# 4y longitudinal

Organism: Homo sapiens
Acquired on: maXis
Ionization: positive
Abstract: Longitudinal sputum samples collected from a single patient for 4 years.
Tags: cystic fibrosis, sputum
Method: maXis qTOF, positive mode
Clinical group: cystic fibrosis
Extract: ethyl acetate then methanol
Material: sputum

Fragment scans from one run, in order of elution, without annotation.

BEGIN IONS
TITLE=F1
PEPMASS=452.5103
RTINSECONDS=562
99.0415 65
109.1015 45
114.0855 74
127.0380 72
133.1059 75
134.9982 49
139.0737 66
147.0397 46
154.0876 60
159.0484 66
172.1696 82
181.0873 76
184.0694 67
189.0118 69
198.8685 62
200.8699 54
214.2582 68
226.1345 48
242.2843 100
247.0952 60
251.2380 53
264.2705 46
272.0718 93
272.1767 55
296.3035 47
301.1398 99
335.1220 60
342.1653 68
354.2042 53
385.3154 51
409.2818 83
413.2607 73
417.3582 68
434.3690 82
448.9812 51
450.3878 49
END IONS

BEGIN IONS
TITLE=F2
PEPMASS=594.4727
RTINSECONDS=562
98.9188 17
101.0741 18
104.1066 100
105.1047 23
125.0071 16
130.0974 12
133.0967 11
163.1188 17
165.1643 11
181.1863 14
184.0751 40
185.0716 12
204.0612 17
211.0445 11
242.8380 13
254.8277 14
291.0023 12
307.2314 12
311.1857 14
320.2224 13
340.2849 15
344.9330 12
358.8595 12
382.1877 11
431.4029 15
437.2954 14
455.7856 12
483.3662 14
535.3384 12
567.1509 13
576.4792 16
591.4459 12
592.2392 13
592.4231 12
592.4714 27
592.6603 13
END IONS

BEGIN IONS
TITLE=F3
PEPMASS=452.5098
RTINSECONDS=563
95.0839 59
101.0721 54
109.1056 46
155.1086 47
167.0940 62
168.0695 29
176.1474 35
184.0748 99
189.0147 40
199.1040 47
217.0543 51
219.0037 26
223.1336 32
228.1092 36
228.2744 31
230.2704 32
240.2238 26
242.2806 29
278.0866 37
301.1394 100
302.1469 38
319.1416 45
350.2412 37
354.3800 28
377.2941 60
393.2987 24
408.4174 30
408.4696 43
408.7509 47
413.2557 35
413.2939 47
414.2682 49
425.8046 37
448.6946 29
450.5015 35
450.9296 28
END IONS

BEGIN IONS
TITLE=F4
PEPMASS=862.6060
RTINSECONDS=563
104.1070 12
239.1433 11
256.2516 11
264.2675 79
265.2729 12
266.8496 12
267.0608 15
282.2786 12
289.2510 12
403.3142 15
408.9399 12
414.2605 10
438.4977 10
490.5045 12
491.5091 10
494.1796 14
500.4848 14
502.5024 31
503.4948 16
504.5140 13
515.1810 10
518.4858 12
518.5205 18
520.5049 100
521.5109 31
522.5103 15
538.5132 23
539.5217 17
544.7566 12
682.5621 12
683.5997 10
694.5175 16
788.5004 10
805.5197 14
844.6208 19
846.6339 10
END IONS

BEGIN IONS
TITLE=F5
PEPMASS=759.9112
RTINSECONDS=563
138.0548 13
168.0635 25
184.0730 31
186.0807 18
197.0431 14
204.0852 86
205.0878 32
232.0752 16
233.1335 12
240.1005 15
241.1584 17
274.0894 48
275.0904 25
276.9604 12
292.1034 57
294.1091 33
295.2024 18
301.1661 13
333.2972 17
366.1404 100
367.1412 22
367.2509 19
368.1583 12
393.2893 14
419.3358 15
421.3483 16
435.3640 23
459.3368 13
484.0964 13
492.3734 15
504.5229 15
521.5098 30
522.5104 24
621.5046 23
657.2390 15
756.5502 15
END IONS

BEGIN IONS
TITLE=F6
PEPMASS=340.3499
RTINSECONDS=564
95.0827 10
98.9821 16
99.0138 18
100.0791 22
105.0688 13
111.1190 8
121.1043 26
135.1184 8
153.0331 9
159.1161 12
159.1588 13
184.0371 15
184.0722 15
184.2071 10
191.1280 15
193.1924 19
212.1176 9
216.9226 10
221.1038 11
228.1002 10
235.9808 8
236.2311 11
243.8740 15
262.2478 11
263.0792 12
284.2973 23
285.2846 14
285.3115 15
292.1393 10
296.1418 17
296.2811 12
297.1461 12
297.2900 11
300.3111 8
301.1317 16
340.3539 100
END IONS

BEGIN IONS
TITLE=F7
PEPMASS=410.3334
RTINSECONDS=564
96.9159 6
99.0415 5
124.9980 7
133.0394 7
150.0909 5
167.0401 6
167.1352 9
184.0746 18
185.0743 8
186.0889 12
187.0916 5
217.0895 5
226.9455 5
229.1193 8
252.2633 4
262.2516 5
264.2764 12
284.2948 7
298.2167 100
298.2823 6
298.9585 6
299.0479 4
299.2158 13
299.6956 4
300.2243 5
301.1352 12
317.2018 5
336.3607 4
338.2433 4
349.2039 4
354.3652 7
355.1254 5
377.3367 6
393.1530 5
408.3331 6
410.3363 9
END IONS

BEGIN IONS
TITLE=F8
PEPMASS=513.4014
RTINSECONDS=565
101.0701 39
123.0913 24
123.1178 18
127.0798 17
132.1030 21
134.0711 20
172.0809 51
181.0525 17
184.0776 20
184.8904 18
198.8629 25
223.1456 21
224.9759 18
225.1489 18
226.1465 23
228.0642 22
257.0098 26
282.2735 18
286.3166 19
294.3119 39
326.3427 17
331.1048 19
352.2996 100
353.3057 20
361.1835 21
371.1363 18
389.6991 19
407.8391 26
408.3787 29
412.8010 18
421.3852 22
432.1507 19
450.7904 17
492.5412 33
511.1005 17
511.3869 19
END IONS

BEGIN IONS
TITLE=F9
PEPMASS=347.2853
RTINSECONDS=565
93.0713 9
116.1055 6
125.0012 27
135.1161 6
138.1344 4
143.0052 6
148.0928 4
157.0288 4
166.0240 5
166.1214 4
181.1087 5
184.0726 100
185.0652 6
187.1195 4
196.2109 7
206.1406 13
207.1256 8
213.1149 5
214.9708 5
230.1415 5
236.2343 5
245.0491 6
248.1527 4
250.2525 29
251.2607 14
262.2575 4
264.2770 6
265.2604 5
265.2780 8
265.9994 5
274.2505 5
286.3065 7
299.1855 6
307.2036 5
309.1897 4
345.1620 8
END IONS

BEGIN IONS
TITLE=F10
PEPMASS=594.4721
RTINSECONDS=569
104.1072 100
105.1096 9
112.9100 9
124.9994 14
138.9004 5
171.1382 8
184.0738 26
185.0123 7
199.0314 10
222.1815 5
227.1915 8
239.0944 5
240.0978 6
245.2206 5
282.2704 5
293.1566 4
293.2111 8
301.1355 5
325.1696 8
327.2992 5
338.3770 7
339.2957 5
341.3607 7
389.3542 7
395.3247 7
411.4291 9
412.3047 8
440.8915 5
486.4272 7
503.3720 5
551.4417 8
559.3729 7
579.5872 5
591.4370 5
591.7609 7
592.4421 7
END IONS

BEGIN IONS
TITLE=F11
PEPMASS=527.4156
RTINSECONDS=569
103.0448 55
169.0817 85
184.0670 50
195.9327 55
197.0810 40
218.0517 67
223.1695 54
254.2856 95
257.1089 68
282.3239 38
286.3034 40
291.1583 52
315.1515 55
358.1371 52
376.3644 56
390.8033 41
401.8068 48
404.3096 83
405.2857 63
408.8239 72
412.3370 84
435.3563 56
461.3891 91
467.3450 54
468.1879 100
481.8074 45
483.3099 61
483.3839 78
484.3858 54
485.4498 65
507.4979 49
511.5282 76
522.2687 38
525.2857 46
525.3676 90
525.4133 61
END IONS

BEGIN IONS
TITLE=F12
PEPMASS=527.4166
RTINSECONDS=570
131.0882 88
142.9459 51
146.0795 56
161.0433 70
165.1109 72
167.0814 63
199.0847 67
202.9807 72
227.1795 57
251.1217 70
254.2839 70
255.2869 73
258.2771 72
259.2782 61
270.2779 49
284.8452 56
287.3136 49
289.2413 57
362.3223 100
387.8296 54
393.3466 56
412.3088 93
420.9205 54
425.8873 63
442.4543 57
447.2645 50
471.3252 76
481.3450 70
481.8380 79
483.3942 67
497.8114 55
509.2195 57
512.5496 50
524.0334 70
524.5797 70
525.3866 50
END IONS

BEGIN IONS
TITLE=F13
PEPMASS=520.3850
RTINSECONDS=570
101.0423 10
116.0543 8
117.0933 11
120.0818 9
127.1480 8
130.1610 9
150.0618 7
174.0901 9
206.0602 10
220.0941 14
223.0611 8
254.2475 100
254.2906 9
255.2513 20
264.2750 10
266.2852 8
267.1573 22
268.3028 15
276.2334 7
281.2959 8
282.2858 7
292.2994 7
309.2565 7
318.3150 7
326.2875 58
327.2944 16
356.2808 9
369.8164 11
407.8315 7
429.3411 9
433.4087 8
473.3389 7
481.8031 7
502.3333 10
518.2960 8
520.3882 50
END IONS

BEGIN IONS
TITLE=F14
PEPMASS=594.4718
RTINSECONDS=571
103.9895 6
104.1063 100
105.1108 6
124.0861 4
125.0017 16
125.1315 4
148.0881 8
167.0763 6
184.0738 15
185.0745 9
199.0314 4
216.0715 4
246.1556 5
258.2675 4
261.1288 5
264.2741 4
271.1382 5
282.3005 4
293.1805 4
297.2013 3
326.3065 5
340.3660 6
370.2027 4
373.3464 4
400.2221 4
429.2174 5
439.3732 5
484.7229 5
491.4701 4
576.4609 10
584.0619 4
590.7795 4
591.4031 4
592.4740 4
592.6949 4
END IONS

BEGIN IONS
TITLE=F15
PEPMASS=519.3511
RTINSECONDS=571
104.0179 10
109.0995 9
116.0534 10
120.0797 18
127.0606 10
132.1024 9
143.0838 8
144.0821 9
166.0851 16
174.0898 17
175.0937 8
178.0714 21
200.8899 9
206.0623 13
207.0661 12
207.1319 9
239.1221 8
250.0453 11
251.1248 8
253.0759 12
254.2487 37
264.2743 9
268.3001 56
281.3059 9
309.2557 13
326.2882 100
327.2854 18
328.2912 13
402.3131 8
416.3511 19
461.3596 8
473.3578 11
496.8491 10
503.4568 10
517.4158 18
519.3580 19
END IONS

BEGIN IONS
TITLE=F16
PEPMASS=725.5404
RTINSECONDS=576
104.1092 9
124.9449 12
133.0901 12
146.9812 20
184.0734 100
185.0774 10
186.0746 10
208.1147 18
247.1175 10
265.1348 10
298.3199 10
305.2487 12
307.2215 12
333.2398 10
343.2260 11
374.3423 9
375.2315 10
377.3451 10
438.4070 11
459.3633 10
461.3898 10
485.3825 9
487.4850 10
502.5118 10
520.5091 16
521.2654 9
525.4547 10
540.4272 11
540.4781 14
541.4771 10
542.4907 21
543.4968 20
666.4827 74
667.4836 42
668.4069 10
725.5508 20
END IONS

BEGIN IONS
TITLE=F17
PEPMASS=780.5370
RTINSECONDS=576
114.0645 6
125.0004 6
133.0878 5
146.9859 5
161.0661 4
184.0738 100
185.0788 16
186.0757 4
230.1412 4
300.0498 5
316.1055 4
372.2640 5
379.2090 5
385.2303 4
389.3390 5
394.3570 4
399.3279 5
406.3274 11
413.2705 4
438.4154 5
442.2873 4
467.2852 6
475.3745 4
482.5281 5
486.3881 5
487.3884 5
494.4370 4
501.4605 4
661.9865 4
664.4853 5
694.0054 4
719.4449 4
721.5157 5
722.4977 4
767.2357 4
777.5560 4
END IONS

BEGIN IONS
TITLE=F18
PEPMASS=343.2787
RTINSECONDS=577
122.1007 3
123.1157 4
125.0011 6
150.0642 3
165.1619 4
166.0626 4
167.1431 3
175.0279 4
182.0842 4
184.0737 100
185.0748 11
185.8354 3
211.2094 4
215.1517 4
240.2321 7
241.2452 4
242.2499 5
250.2245 4
250.2508 7
250.2842 6
256.2655 4
256.3124 5
262.8151 4
263.8379 4
264.1544 4
264.2685 69
265.2686 20
266.7623 3
305.2484 4
320.0449 4
321.0772 4
326.1527 4
340.3475 4
341.2358 4
341.2656 4
341.4195 4
END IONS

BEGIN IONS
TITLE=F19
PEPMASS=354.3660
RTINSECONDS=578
89.0116 1
93.0691 4
95.0848 2
96.0807 1
98.9854 6
104.1063 2
107.0853 2
111.0856 2
112.1275 2
116.1099 1
121.1009 4
123.1113 2
124.1127 1
124.9998 34
126.0030 2
131.0654 1
143.0093 1
149.1352 1
166.0598 2
184.0399 1
184.0739 100
185.0778 10
186.0806 2
187.0872 1
208.2121 2
248.2469 1
255.1328 1
256.2659 3
263.8701 1
264.2681 62
264.3159 1
265.2707 17
266.2724 1
267.2756 2
284.2962 5
285.3018 1
END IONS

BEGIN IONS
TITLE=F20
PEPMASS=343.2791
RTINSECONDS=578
104.1091 3
107.0850 2
109.0995 2
111.1170 3
121.1066 2
124.9991 18
135.1115 2
166.0593 3
180.1762 3
183.9239 2
184.0737 100
184.2145 2
185.0743 8
186.0742 2
197.1033 2
203.0798 2
236.2399 3
240.2372 3
241.1342 2
249.0871 3
250.2684 2
251.2589 3
256.2615 4
257.2650 3
264.1432 3
264.2685 62
265.2706 11
266.2738 3
266.9441 2
267.1748 2
289.2445 2
297.2834 2
303.1953 2
305.2518 2
341.1774 2
341.2651 2
END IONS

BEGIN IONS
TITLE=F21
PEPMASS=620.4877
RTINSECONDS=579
101.0742 8
104.1075 100
105.1090 16
105.8448 3
111.1128 4
124.9981 5
166.0600 5
183.0890 5
184.0734 17
185.0663 4
185.0880 6
203.1619 5
209.1167 3
219.2129 4
357.3435 5
409.3626 3
461.3167 2
466.5414 3
471.1092 3
543.4167 2
558.4159 5
558.6413 3
559.3793 3
562.3836 5
599.4275 3
602.4919 4
603.7532 4
609.0215 4
611.6151 3
615.9548 4
617.2039 6
617.4783 4
618.4593 3
END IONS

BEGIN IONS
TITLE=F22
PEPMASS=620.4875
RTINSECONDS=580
104.1068 100
105.1129 13
117.0890 4
124.9959 5
169.1878 4
179.1875 7
183.9403 4
184.0733 8
184.8988 3
185.0803 6
191.1420 5
193.1181 8
265.2739 3
282.2806 3
441.7688 7
467.5258 4
553.3065 2
557.3891 4
558.3932 5
559.4127 3
564.4229 5
600.3630 5
601.4717 6
616.0145 5
617.4366 3
617.4763 3
END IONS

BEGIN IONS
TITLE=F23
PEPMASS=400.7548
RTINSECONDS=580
111.1234 14
123.1178 20
135.1186 13
140.1028 14
183.2021 16
184.0737 100
185.0731 21
196.0274 13
204.0558 22
238.0718 13
245.1055 15
252.0858 10
260.2493 14
264.0890 15
264.2742 10
265.1379 13
265.2480 14
266.0874 12
272.9913 12
276.0055 12
277.0900 11
281.3026 12
293.1497 16
294.1449 11
296.2961 10
297.2905 13
300.1531 15
303.1557 14
313.6744 22
321.6620 19
362.2277 12
372.7474 14
374.1960 10
376.2192 14
392.7870 12
399.2086 11
END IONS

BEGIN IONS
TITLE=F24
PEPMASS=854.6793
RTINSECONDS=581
124.9937 2
158.0872 3
184.0737 100
184.1857 5
185.0752 11
186.0768 6
285.2615 3
286.7545 2
340.6596 2
347.3676 3
395.3169 2
396.3538 3
433.3260 2
458.3495 4
458.8647 2
460.3651 3
460.3950 5
466.5319 14
467.5337 3
507.3503 2
590.4511 2
669.5997 2
703.5605 3
713.2662 2
725.5319 2
726.5659 3
727.5363 3
800.0226 3
834.6215 2
834.6674 2
835.5925 2
836.6447 2
850.5798 2
850.6667 3
852.5168 2
852.5583 2
END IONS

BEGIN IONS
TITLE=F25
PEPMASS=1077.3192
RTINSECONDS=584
184.0698 3
226.8890 2
262.0519 3
512.3698 3
686.7488 4
703.5771 5
704.5659 3
711.5045 3
714.6583 2
717.4303 2
718.7197 2
720.8321 2
722.2154 2
722.5837 3
723.3647 3
724.7450 2
725.2253 4
725.4250 3
725.5568 100
725.6581 6
725.7184 4
725.9285 3
726.2767 3
726.3212 2
726.4129 3
726.5582 51
726.6871 4
727.4575 2
727.5613 15
727.9742 3
728.5739 6
729.5759 2
730.4354 2
730.8546 2
741.5372 5
748.6299 3
END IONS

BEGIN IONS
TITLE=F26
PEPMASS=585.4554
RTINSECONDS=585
118.0830 53
173.0842 100
184.0671 49
264.2355 80
337.2845 44
583.2648 26
583.5770 30
END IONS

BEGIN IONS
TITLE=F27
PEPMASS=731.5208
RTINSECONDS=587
125.0004 5
126.9247 6
184.0735 100
185.0791 7
197.1034 4
231.1375 6
272.1115 5
337.2625 4
468.5236 4
520.8521 6
522.5097 5
528.2520 6
543.4927 10
544.5532 9
545.5141 4
623.7170 3
667.4866 5
668.4794 4
669.4775 5
670.4741 6
673.4846 5
711.5519 3
720.4048 4
723.8190 4
725.3168 4
725.5461 7
727.5604 23
727.7078 5
727.8527 7
728.5679 22
729.5988 11
729.8549 4
END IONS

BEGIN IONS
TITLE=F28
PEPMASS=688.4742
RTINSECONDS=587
105.1118 6
124.0862 6
124.9981 5
184.0738 100
184.2235 5
185.0767 14
186.0713 4
186.1364 6
250.2527 8
268.2583 6
293.2384 5
339.1712 3
362.2125 5
411.3525 5
466.5374 5
488.4993 4
545.3887 5
547.3221 5
547.4691 23
547.5640 4
548.4891 9
549.4712 4
567.1138 5
627.5116 7
685.5090 5
END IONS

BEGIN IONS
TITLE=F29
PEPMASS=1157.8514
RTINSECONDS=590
616.4778 10
703.5682 10
723.7285 5
725.5563 100
725.6329 7
725.7293 10
726.1472 6
726.4151 5
726.5553 27
727.5677 13
727.7125 9
727.8091 8
729.3601 6
730.5634 13
731.1224 7
742.5754 6
743.5455 9
793.5338 10
825.4837 9
942.7321 8
END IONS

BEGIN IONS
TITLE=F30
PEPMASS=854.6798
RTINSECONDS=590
146.9827 9
183.9692 9
184.0732 100
185.0785 12
197.2484 4
270.9907 6
303.1086 5
361.2743 9
389.3810 8
433.2676 6
462.7739 5
466.5362 26
467.2029 5
467.5375 11
468.5533 7
513.3552 7
520.3390 7
645.6153 6
647.5112 5
664.5766 6
666.4962 7
666.6644 4
669.4799 6
697.5761 5
725.5516 16
726.5724 8
762.4999 4
793.4637 9
793.5197 9
793.5898 5
794.5067 7
808.9774 4
851.6593 7
851.7042 7
852.4297 8
852.6778 5
END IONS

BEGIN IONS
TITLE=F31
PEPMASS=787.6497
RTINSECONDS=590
111.1149 7
121.1052 13
124.9936 9
173.0997 11
181.9553 10
183.8268 12
183.9913 6
184.0730 100
185.0775 9
199.0929 7
201.1547 7
247.1703 15
272.2392 7
282.0064 11
383.2629 9
390.3432 8
466.4597 7
466.5341 26
467.5351 8
468.5404 7
502.5111 7
521.5098 7
539.5717 7
542.4858 8
543.4846 11
645.4637 8
647.5264 9
648.5008 11
666.5078 16
666.6079 7
667.4851 7
703.5914 8
724.6852 8
725.5505 17
726.5546 11
727.5441 6
END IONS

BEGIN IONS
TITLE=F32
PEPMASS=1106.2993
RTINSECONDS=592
96.0079 7
241.1215 5
479.5533 7
666.4847 7
695.4928 16
703.5626 6
704.5880 5
704.9739 6
721.5466 7
723.4011 5
724.5214 13
725.4240 7
725.5519 100
726.3186 9
726.5536 24
727.5567 10
727.7125 7
728.3885 9
728.5557 8
728.8715 7
729.4407 9
730.4613 6
777.5181 6
786.4253 6
787.2340 5
793.5338 7
895.6376 9
1032.3794 5
1063.3049 9
END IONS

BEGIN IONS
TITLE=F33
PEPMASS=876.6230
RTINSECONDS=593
184.0740 63
220.0763 8
227.2094 9
239.1620 9
252.2620 9
257.1311 10
262.2545 8
264.2693 51
265.2740 12
278.2859 7
281.2825 8
282.2842 7
291.2259 9
296.2901 9
312.1408 12
435.2401 12
448.3962 11
466.4728 10
466.5369 24
467.5352 12
480.5425 9
504.5091 10
516.5115 30
517.5108 14
518.5176 16
534.3243 10
534.5242 100
535.5251 71
536.5234 7
696.5768 8
698.6268 9
725.5586 13
817.6076 17
858.6196 20
859.6323 19
860.6211 12
END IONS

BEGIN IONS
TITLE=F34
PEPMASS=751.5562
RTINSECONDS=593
129.0496 9
146.9833 18
149.0988 15
184.0742 100
185.0833 10
286.3034 10
287.3135 7
291.2431 12
323.1541 8
334.3184 7
335.2570 8
359.2553 13
445.2524 8
448.3078 8
466.5377 14
467.5366 11
498.0464 7
543.4818 8
568.5007 15
570.4329 8
613.5394 7
656.3298 8
690.7193 7
692.4396 7
692.5042 17
693.4412 11
693.5216 14
693.6906 7
694.5065 8
695.4450 7
725.5546 11
726.5444 8
738.4637 7
742.7113 7
743.4484 9
747.5363 8
END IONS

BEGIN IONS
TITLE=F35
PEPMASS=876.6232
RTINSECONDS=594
184.0724 20
191.1337 7
205.1393 7
211.2094 6
264.2674 19
265.2349 7
265.2673 6
278.2831 8
351.1464 10
379.2242 7
448.3414 6
466.5305 30
467.5343 27
470.3069 6
473.3907 7
490.0208 7
504.5861 7
506.2534 6
516.5082 15
519.5277 6
534.3978 7
534.5234 100
534.6564 9
535.5267 35
536.5272 12
536.9933 6
666.4954 6
725.5500 10
726.5455 8
727.5735 9
813.2589 6
817.5881 6
827.8566 10
858.6273 9
859.6295 15
873.6415 7
END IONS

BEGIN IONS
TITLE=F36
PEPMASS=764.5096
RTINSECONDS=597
95.0886 15
101.0682 10
121.1074 9
124.0861 8
125.0025 7
138.0603 8
159.1112 7
164.0063 10
165.0035 8
184.0730 100
185.0827 9
191.1033 8
203.1789 6
264.2707 7
274.0894 6
337.1052 7
337.2685 9
338.2744 23
339.2845 6
361.2744 6
455.2299 7
456.3166 7
466.5350 26
467.5349 6
503.3492 9
542.4824 8
544.4972 6
623.4999 27
624.5024 16
624.5611 7
625.5032 9
703.5662 12
704.5729 7
709.4156 6
725.5831 7
727.5583 9
END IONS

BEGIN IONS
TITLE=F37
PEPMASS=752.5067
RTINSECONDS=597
146.9828 34
165.0009 12
168.0671 9
184.0732 100
185.0833 9
188.0100 9
191.1418 8
205.0993 7
231.0315 8
267.1975 10
286.3066 8
287.1786 11
349.2450 7
359.2600 11
363.2536 8
413.2621 9
466.5262 16
469.3370 7
523.7281 8
546.5080 8
547.4101 9
547.4870 9
548.4809 12
568.5015 15
569.4543 22
570.4564 16
600.7913 9
613.4998 10
692.4926 10
693.4348 11
693.4960 13
725.5548 13
726.5408 10
726.5775 9
750.6870 7
752.5147 24
END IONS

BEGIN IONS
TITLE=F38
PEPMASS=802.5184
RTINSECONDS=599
104.1092 9
125.0003 12
146.9807 22
164.9525 9
184.0734 100
185.0744 16
200.9490 9
211.2066 12
248.1749 10
249.1719 11
284.0022 9
284.9592 10
285.0062 8
307.1747 9
310.0121 8
317.2304 8
331.1703 13
335.1333 11
351.2285 10
369.3385 10
390.2610 9
449.3440 10
466.5406 20
470.1646 9
506.4637 9
532.4186 8
577.2678 8
619.4634 9
666.5159 11
696.4164 9
704.5837 9
726.5334 9
743.4700 8
744.4669 10
765.5452 9
800.4779 9
END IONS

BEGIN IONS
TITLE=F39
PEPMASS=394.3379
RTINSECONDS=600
109.1016 23
110.0945 17
123.1223 26
125.0026 19
125.0693 10
131.0837 24
134.0959 100
168.0312 16
172.1646 12
172.9456 16
191.1777 12
209.1197 26
216.0773 16
230.8746 14
231.1526 19
237.1156 22
251.2635 21
252.1878 21
273.1752 8
282.2271 17
297.1602 14
303.0882 9
322.2525 15
323.2586 17
324.2596 13
375.7514 14
392.1921 12
392.3169 11
END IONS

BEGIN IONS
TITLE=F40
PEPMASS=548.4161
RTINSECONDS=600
121.0856 17
122.1096 20
145.0647 16
153.0653 14
165.0930 13
166.0957 22
174.0875 27
206.0659 12
208.0596 14
209.1025 18
216.0627 15
226.2503 15
267.1599 18
282.2797 100
282.3185 19
283.2831 17
284.2583 14
295.3259 18
303.0812 13
354.3161 36
355.3148 15
364.2550 15
409.3709 12
416.4007 12
417.1801 14
420.2575 14
454.4373 14
491.3952 12
501.3995 18
501.4825 13
529.3494 14
546.3782 18
546.4136 15
546.4836 12
546.8524 15
548.4232 68
END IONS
